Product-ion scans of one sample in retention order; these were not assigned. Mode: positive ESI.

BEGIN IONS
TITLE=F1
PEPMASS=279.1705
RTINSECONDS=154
98.085 52
112.988 70
115.053 85
135.007 97
153.096 93
166.083 67
177.995 77
179.002 73
186.054 75
189.866 67
195.062 65
202.078 93
203.064 85
207.122 83
207.142 38
212.902 18
218.025 78
219.049 68
219.105 97
221.033 70
224.135 100
225.084 87
225.156 78
245.171 62
251.121 15
268.039 85
276.080 75
277.138 73
279.171 53
END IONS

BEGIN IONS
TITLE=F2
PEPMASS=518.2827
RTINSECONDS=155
103.056 27
110.068 33
120.054 32
139.053 28
140.132 31
150.060 31
171.075 31
186.130 28
199.059 37
225.108 28
235.151 33
240.167 33
253.089 49
253.881 29
257.822 31
286.136 39
296.140 42
305.100 27
313.197 40
314.212 30
324.200 29
329.239 28
350.159 47
352.161 28
356.191 42
382.734 31
393.993 34
425.912 41
427.079 28
433.917 42
439.991 46
464.501 41
468.886 28
512.942 38
516.306 28
518.287 100
END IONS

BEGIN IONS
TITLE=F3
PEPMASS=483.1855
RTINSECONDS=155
93.031 11
93.902 12
107.049 12
120.048 11
120.091 11
122.034 10
129.105 16
133.060 14
167.069 14
194.085 10
227.065 13
234.106 12
238.096 11
239.074 13
245.130 12
283.155 12
296.931 11
297.106 11
298.116 10
301.106 11
315.126 11
316.141 11
319.060 11
327.191 10
339.189 10
362.673 14
375.014 11
382.076 11
425.945 11
434.738 12
462.766 12
466.296 11
466.799 12
473.504 15
481.292 13
483.183 100
END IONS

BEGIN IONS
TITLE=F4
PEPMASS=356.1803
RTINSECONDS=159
109.104 24
153.056 28
156.012 24
157.063 15
170.059 41
189.069 28
196.167 36
201.021 21
210.022 14
211.137 31
248.993 33
260.157 38
265.146 61
282.850 33
283.152 29
294.362 19
296.152 31
303.088 31
305.215 32
309.206 27
313.106 28
313.130 16
314.205 22
327.195 26
331.185 35
337.125 27
339.134 28
339.358 26
341.225 22
354.196 26
354.289 31
354.316 21
356.179 100
END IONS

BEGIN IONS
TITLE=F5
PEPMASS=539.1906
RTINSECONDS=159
103.050 35
148.055 29
148.989 38
151.037 30
160.126 30
177.085 30
180.807 39
181.048 93
186.122 40
194.087 32
200.018 30
245.099 31
248.096 35
277.113 35
292.126 29
295.083 28
303.140 31
308.167 32
309.129 28
318.144 28
335.173 30
344.108 43
346.137 34
377.152 35
384.824 30
422.097 37
424.201 30
432.261 31
447.162 30
498.488 29
516.514 46
526.307 33
528.629 30
536.551 48
537.169 36
539.195 100
END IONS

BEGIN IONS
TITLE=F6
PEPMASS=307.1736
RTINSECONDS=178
77.009 24
79.064 22
79.990 22
105.069 24
131.079 25
133.082 50
134.083 26
144.079 27
146.091 24
166.089 100
173.077 35
175.060 24
177.111 36
181.085 21
188.085 21
188.106 28
199.122 50
207.142 25
219.114 22
221.080 21
232.121 23
249.047 27
252.150 27
269.023 23
271.097 24
276.097 23
277.043 25
295.038 29
296.183 53
296.687 37
297.827 21
305.099 24
END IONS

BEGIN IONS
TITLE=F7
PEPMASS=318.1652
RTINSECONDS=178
109.097 2
144.078 3
166.089 6
188.101 9
210.111 3
213.081 2
232.137 3
239.166 2
246.981 3
253.083 3
259.060 3
267.120 3
279.134 2
281.179 3
285.169 3
290.967 3
294.840 2
299.134 2
307.175 13
307.676 7
311.172 4
311.671 3
315.163 3
315.662 12
316.152 3
316.662 6
318.163 100
END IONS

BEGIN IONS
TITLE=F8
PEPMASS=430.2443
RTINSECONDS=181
99.047 32
143.119 12
148.087 15
159.067 26
168.095 13
173.885 21
176.107 14
181.056 13
204.926 17
209.152 14
216.125 17
263.106 22
267.155 15
269.118 13
280.083 17
291.131 12
301.082 13
340.066 17
340.118 18
342.091 13
361.079 17
370.251 15
371.222 12
373.201 18
375.265 14
379.696 15
383.241 12
386.074 15
389.197 16
393.279 15
397.188 14
399.018 17
399.750 17
415.751 15
428.179 14
430.242 100
END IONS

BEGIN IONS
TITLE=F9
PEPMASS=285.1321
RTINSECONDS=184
79.873 5
107.086 7
114.861 11
118.104 9
127.124 3
131.002 7
140.003 8
147.117 6
150.006 8
159.113 4
175.120 6
181.081 8
183.107 7
193.993 7
208.137 5
209.126 6
211.088 6
229.087 6
229.145 9
239.037 7
240.093 7
243.233 7
245.236 6
248.168 6
248.250 8
250.129 7
267.101 6
267.166 5
269.121 6
283.141 7
283.189 6
285.131 100
END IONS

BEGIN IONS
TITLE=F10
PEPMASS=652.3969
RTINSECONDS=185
103.977 14
121.083 16
133.063 12
133.086 26
164.119 15
167.082 13
173.059 14
177.107 23
205.091 16
217.083 14
239.126 11
251.146 13
265.106 26
291.094 12
353.221 41
357.089 24
359.187 13
359.674 12
363.689 14
394.895 16
401.164 13
411.707 13
441.260 13
445.510 14
515.190 15
555.181 12
567.331 14
570.045 13
606.278 13
619.382 17
635.192 14
635.386 100
636.388 49
637.399 20
639.211 16
645.319 12
END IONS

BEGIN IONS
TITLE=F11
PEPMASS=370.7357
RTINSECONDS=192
133.083 40
144.078 18
177.110 84
179.133 20
184.024 21
188.107 33
210.117 34
211.168 48
221.135 32
232.126 19
243.149 55
252.169 19
254.138 62
265.165 30
276.164 29
282.078 17
284.127 20
298.164 21
305.671 18
309.195 32
311.179 19
317.721 22
320.177 16
324.094 29
351.202 37
353.196 22
362.222 100
362.722 42
363.226 46
368.215 17
369.228 31
370.737 27
END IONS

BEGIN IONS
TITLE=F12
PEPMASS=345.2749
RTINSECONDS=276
133.088 15
142.089 14
147.103 12
154.047 11
154.065 8
213.116 11
215.088 14
222.146 10
224.869 15
226.214 100
227.224 9
227.236 21
251.184 11
254.094 16
283.205 14
284.859 7
301.178 9
309.373 4
312.912 7
313.127 9
327.234 6
330.121 11
343.185 16
345.276 46
END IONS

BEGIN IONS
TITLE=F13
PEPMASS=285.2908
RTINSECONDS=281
81.053 3
107.088 4
110.056 4
126.996 3
130.999 4
133.080 4
135.926 4
143.972 4
149.011 3
185.059 4
193.993 3
199.143 3
200.252 4
201.188 4
203.024 3
212.011 3
223.028 4
223.094 4
226.214 4
235.056 3
236.242 3
237.154 4
238.151 4
240.182 4
240.233 54
240.889 3
241.235 12
242.241 3
251.199 3
266.720 3
277.146 4
285.289 100
END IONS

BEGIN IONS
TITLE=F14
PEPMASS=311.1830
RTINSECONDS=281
98.975 6
105.065 8
112.996 10
127.100 2
143.038 8
161.097 12
177.085 13
194.093 5
196.872 2
197.236 6
221.021 9
222.028 10
226.058 6
241.090 7
249.034 11
265.143 6
265.185 4
268.087 12
285.265 3
292.187 7
293.174 6
295.181 7
295.226 8
307.378 7
309.157 18
311.183 100
END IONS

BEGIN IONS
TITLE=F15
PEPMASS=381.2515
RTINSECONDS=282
109.099 24
156.951 28
171.033 32
181.125 30
193.079 29
215.105 23
217.083 27
220.149 24
223.099 32
226.106 23
240.232 29
240.831 16
301.123 11
302.066 29
319.149 21
323.240 28
343.229 19
345.241 28
360.867 26
363.249 20
365.216 28
373.739 21
374.798 29
379.200 41
381.249 100
END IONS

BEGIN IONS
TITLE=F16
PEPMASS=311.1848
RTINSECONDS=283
91.055 40
146.048 57
147.115 46
149.091 41
161.094 47
165.123 46
173.009 37
173.127 31
203.873 41
205.113 54
211.206 25
213.131 43
216.939 44
219.022 39
219.096 9
221.030 41
226.915 45
233.157 28
250.213 35
251.157 36
251.269 15
257.203 40
266.175 36
270.118 9
275.215 52
291.178 37
292.027 42
292.157 35
309.186 54
311.181 100
END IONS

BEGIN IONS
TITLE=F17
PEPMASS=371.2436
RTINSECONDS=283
142.061 37
170.056 32
171.104 37
180.983 38
182.900 21
183.067 26
188.065 32
189.069 29
201.089 35
207.016 24
209.158 32
217.083 26
251.133 29
255.126 27
275.122 19
280.079 31
284.120 15
284.144 29
300.188 27
303.195 24
309.160 30
310.200 22
314.188 26
322.111 18
325.161 24
327.303 36
328.196 56
333.216 22
337.111 27
340.143 50
353.155 17
353.211 29
353.930 27
355.181 40
369.217 29
371.242 100
END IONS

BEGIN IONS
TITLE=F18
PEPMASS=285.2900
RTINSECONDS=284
88.016 10
139.105 9
150.843 6
171.098 7
173.088 13
178.095 11
183.167 9
196.775 2
197.121 5
200.049 9
202.893 9
209.074 8
219.792 2
225.084 7
226.115 9
230.122 7
237.105 10
240.029 3
240.189 9
240.231 51
240.297 3
241.232 9
249.216 10
251.124 7
258.094 9
258.311 7
265.143 10
273.794 8
285.289 100
END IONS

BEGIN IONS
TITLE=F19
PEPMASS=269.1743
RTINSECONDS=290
95.086 25
99.049 30
109.058 24
135.000 14
158.088 23
169.007 28
176.020 23
177.001 25
202.868 3
209.051 36
215.079 23
218.128 31
221.027 15
222.963 20
223.130 41
224.124 24
224.186 6
232.134 21
242.235 21
267.117 15
267.156 100
269.170 88
END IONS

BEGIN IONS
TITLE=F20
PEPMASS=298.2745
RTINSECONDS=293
95.086 34
112.052 35
125.989 26
169.999 30
197.186 30
201.196 39
209.155 23
211.197 19
238.161 29
239.123 15
250.258 27
257.246 46
261.176 17
263.238 21
265.014 31
278.207 17
280.264 100
281.196 21
281.270 21
END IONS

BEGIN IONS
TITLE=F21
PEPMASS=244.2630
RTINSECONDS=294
128.985 23
129.944 20
135.000 15
145.102 18
147.084 29
187.989 25
198.128 21
234.121 12
236.141 3
242.300 27
244.263 100
END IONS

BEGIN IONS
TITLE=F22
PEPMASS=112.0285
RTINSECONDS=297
103.019 24
110.091 43
112.029 100
END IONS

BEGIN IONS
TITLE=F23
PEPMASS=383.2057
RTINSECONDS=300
133.103 63
140.040 100
159.078 41
166.086 64
183.000 70
197.046 44
197.116 67
199.147 66
207.099 50
208.126 66
226.864 24
231.970 33
236.175 39
253.153 70
277.259 46
283.145 63
291.192 60
294.290 66
295.172 54
297.007 53
306.280 50
324.996 39
335.152 66
337.155 67
365.259 70
366.264 27
367.232 74
367.291 60
368.319 53
368.843 21
370.258 49
381.000 49
381.152 47
381.209 97
381.260 44
381.322 73
END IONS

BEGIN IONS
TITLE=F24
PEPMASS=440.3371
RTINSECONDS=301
140.920 40
152.901 34
161.082 49
163.040 34
193.047 27
211.128 23
215.076 43
231.010 37
269.004 25
275.155 27
307.187 38
311.120 31
321.230 34
346.197 36
347.216 26
348.983 33
361.651 49
362.204 19
378.948 42
379.176 38
379.308 26
381.047 21
391.214 24
394.219 21
396.110 38
396.185 36
411.005 20
416.206 29
417.120 34
422.351 26
425.186 33
437.232 34
437.274 28
438.256 24
438.306 26
440.337 100
END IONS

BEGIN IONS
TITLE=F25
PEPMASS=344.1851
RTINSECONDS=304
97.063 53
107.084 46
115.036 45
143.081 64
162.017 100
163.071 53
177.024 51
209.115 61
227.206 99
240.232 44
241.238 32
251.096 40
252.138 76
259.170 60
266.136 55
268.127 37
274.130 38
287.094 66
290.215 47
297.158 18
314.160 60
323.219 55
327.199 34
327.235 60
342.202 55
344.180 52
END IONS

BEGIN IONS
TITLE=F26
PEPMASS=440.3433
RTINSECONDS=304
111.079 41
113.060 40
122.056 45
129.030 44
135.115 46
235.057 49
243.153 37
250.075 41
253.140 38
295.187 100
307.152 35
309.203 37
321.256 39
323.248 37
323.276 42
323.330 52
336.284 46
347.876 35
357.131 38
360.141 63
381.226 55
382.124 34
384.180 37
385.211 36
386.912 37
399.197 43
400.678 45
401.117 34
417.893 38
422.221 33
427.463 37
432.464 36
437.239 55
438.199 71
438.270 40
438.319 55
END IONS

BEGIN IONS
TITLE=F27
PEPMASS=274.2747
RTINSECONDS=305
100.074 45
112.008 50
139.928 28
150.937 53
158.115 60
158.962 43
171.117 35
181.161 51
202.090 40
220.102 61
225.084 36
226.262 33
227.209 37
233.108 42
235.094 53
237.186 33
238.250 38
254.285 28
255.877 40
256.264 100
257.261 36
272.206 40
272.295 43
END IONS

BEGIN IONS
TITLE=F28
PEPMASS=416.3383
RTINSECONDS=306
119.084 21
121.108 23
125.058 5
174.786 16
191.149 21
199.875 21
249.160 19
279.724 6
297.242 17
322.933 16
323.144 20
323.180 21
325.126 17
325.201 16
327.934 21
355.171 14
355.239 12
357.978 14
372.664 16
373.225 7
395.121 15
408.738 11
414.276 20
414.358 19
416.337 100
END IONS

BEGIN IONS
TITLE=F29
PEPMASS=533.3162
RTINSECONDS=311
133.080 43
143.083 44
144.056 41
146.093 41
148.186 39
174.876 58
199.124 65
199.144 51
209.164 45
211.212 52
219.114 41
227.074 58
233.774 66
250.803 65
258.145 45
279.900 41
318.197 45
326.238 47
327.199 51
357.233 39
358.245 57
363.056 43
401.164 56
419.257 49
428.282 51
430.220 43
445.162 39
457.047 43
472.271 61
475.087 44
497.254 43
515.312 45
531.252 97
531.308 100
531.367 53
533.316 90
END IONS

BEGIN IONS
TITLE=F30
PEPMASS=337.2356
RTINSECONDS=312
105.072 28
147.985 16
191.028 23
191.143 4
214.884 25
253.181 27
273.113 24
292.164 26
292.926 24
297.041 27
297.086 28
307.148 11
329.240 12
335.225 100
335.254 8
337.235 83
END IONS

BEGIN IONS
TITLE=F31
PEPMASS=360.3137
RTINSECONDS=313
82.873 28
93.054 12
95.017 28
126.027 32
141.126 22
142.078 21
151.091 25
151.108 23
195.123 23
217.139 6
241.213 68
241.257 22
242.223 30
243.113 34
247.122 26
250.088 26
251.096 22
255.129 9
299.120 22
299.158 18
301.071 21
307.152 24
310.751 19
313.673 36
315.113 14
324.903 18
327.220 22
329.959 34
335.101 18
341.209 24
341.282 15
342.125 34
358.174 22
358.241 22
358.296 74
360.313 100
END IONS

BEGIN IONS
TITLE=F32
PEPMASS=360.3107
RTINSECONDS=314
137.021 22
159.100 26
187.973 36
192.847 39
197.091 27
237.216 21
240.989 32
241.218 53
242.213 35
251.093 28
255.101 15
271.123 47
273.165 36
298.171 15
301.033 23
303.154 24
305.062 31
321.154 38
322.154 28
325.179 27
358.227 28
358.301 24
360.313 100
END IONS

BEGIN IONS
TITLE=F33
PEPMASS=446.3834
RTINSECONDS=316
173.083 22
186.071 20
193.096 11
199.119 23
206.115 21
207.005 16
210.002 19
223.266 11
229.072 15
239.095 18
263.306 15
268.268 20
287.191 15
311.119 16
317.133 19
317.193 16
325.276 22
327.285 13
327.699 14
331.326 14
335.174 20
351.284 14
352.244 22
367.880 12
373.201 15
384.176 21
388.977 12
393.311 12
399.273 21
409.311 16
434.183 18
443.263 17
443.337 22
444.280 17
444.373 100
446.380 64
END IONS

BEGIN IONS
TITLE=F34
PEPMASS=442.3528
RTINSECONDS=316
105.068 22
111.092 32
135.002 34
136.091 26
165.061 31
194.115 29
204.146 37
212.069 35
212.159 22
245.227 20
259.256 32
265.143 20
268.169 32
268.263 22
286.221 30
311.305 24
322.071 32
323.226 24
323.251 48
325.265 36
326.271 24
339.307 22
342.651 31
366.248 28
381.000 31
385.187 36
393.318 21
398.192 31
398.240 36
399.217 19
423.280 20
423.743 40
427.261 21
439.332 21
440.217 22
442.350 100
END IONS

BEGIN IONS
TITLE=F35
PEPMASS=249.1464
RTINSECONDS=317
117.998 56
132.982 47
136.010 74
147.062 18
147.985 39
169.051 53
186.965 40
196.086 59
205.054 51
205.136 94
207.033 44
208.140 41
214.145 100
222.013 34
237.121 39
247.170 47
END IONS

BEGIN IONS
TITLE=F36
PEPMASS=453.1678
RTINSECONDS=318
126.135 6
143.081 4
191.077 4
228.140 6
229.082 7
233.139 7
253.064 5
267.186 7
289.124 6
300.730 5
303.161 6
322.193 4
337.177 5
349.139 5
358.912 6
362.177 4
371.953 4
386.113 4
387.166 6
391.214 5
393.315 5
395.211 7
413.146 5
413.272 5
415.269 5
417.295 6
433.180 4
436.209 5
436.251 5
438.140 4
439.319 6
449.527 6
450.198 5
451.224 5
451.271 4
453.169 100
END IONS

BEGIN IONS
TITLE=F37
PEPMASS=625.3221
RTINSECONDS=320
102.066 26
114.060 18
124.081 33
133.085 26
144.073 17
155.101 16
163.147 16
177.112 17
210.117 16
212.133 18
215.135 24
219.096 18
254.104 16
265.169 14
274.166 17
276.148 15
277.097 14
279.843 18
304.972 15
353.231 20
369.711 19
417.210 15
572.205 16
575.323 16
587.000 17
596.187 16
604.364 16
609.659 17
617.280 15
622.294 19
622.400 21
623.093 18
623.303 21
623.378 21
623.605 15
625.318 100
END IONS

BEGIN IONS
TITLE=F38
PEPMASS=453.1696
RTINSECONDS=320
102.066 42
111.083 34
125.095 24
134.997 25
195.095 16
199.093 41
203.101 34
266.919 34
282.158 40
292.123 22
297.192 27
299.234 22
323.155 20
349.928 26
352.203 36
352.961 22
354.316 16
355.212 33
359.010 22
359.671 45
360.981 36
363.216 21
391.218 25
391.915 24
394.235 18
395.299 23
397.291 19
404.724 29
412.245 18
413.191 16
423.161 19
437.307 25
439.340 21
451.228 51
451.272 28
453.166 100
END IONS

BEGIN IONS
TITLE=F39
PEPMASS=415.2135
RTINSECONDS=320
119.085 100
128.048 42
129.102 30
135.081 18
143.114 27
145.959 34
146.869 10
150.002 47
209.051 46
281.136 49
281.951 39
291.307 31
300.768 31
304.972 14
312.293 38
313.166 47
320.000 31
338.106 62
347.186 38
367.678 32
369.256 38
372.249 16
382.155 19
385.770 31
397.228 32
399.301 32
413.200 22
413.278 50
413.345 36
415.216 54
END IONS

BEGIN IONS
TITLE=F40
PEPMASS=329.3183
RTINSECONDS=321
86.061 20
120.954 31
123.118 37
141.157 38
167.106 23
177.987 40
191.083 27
197.116 37
206.032 32
208.991 36
209.120 51
215.751 45
250.122 31
257.209 30
259.811 18
267.270 41
268.260 100
269.261 29
270.245 30
270.275 23
271.255 34
285.259 41
286.278 15
288.955 35
289.107 25
289.283 38
292.205 35
295.223 35
313.240 31
313.293 27
314.043 25
327.188 48
327.339 30
329.319 69
END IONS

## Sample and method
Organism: Homo sapiens
Mass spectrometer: maXis
Extract: ethanol-water (1:1)
Method: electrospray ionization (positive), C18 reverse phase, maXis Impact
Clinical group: healthy
Material: skin swab
Title: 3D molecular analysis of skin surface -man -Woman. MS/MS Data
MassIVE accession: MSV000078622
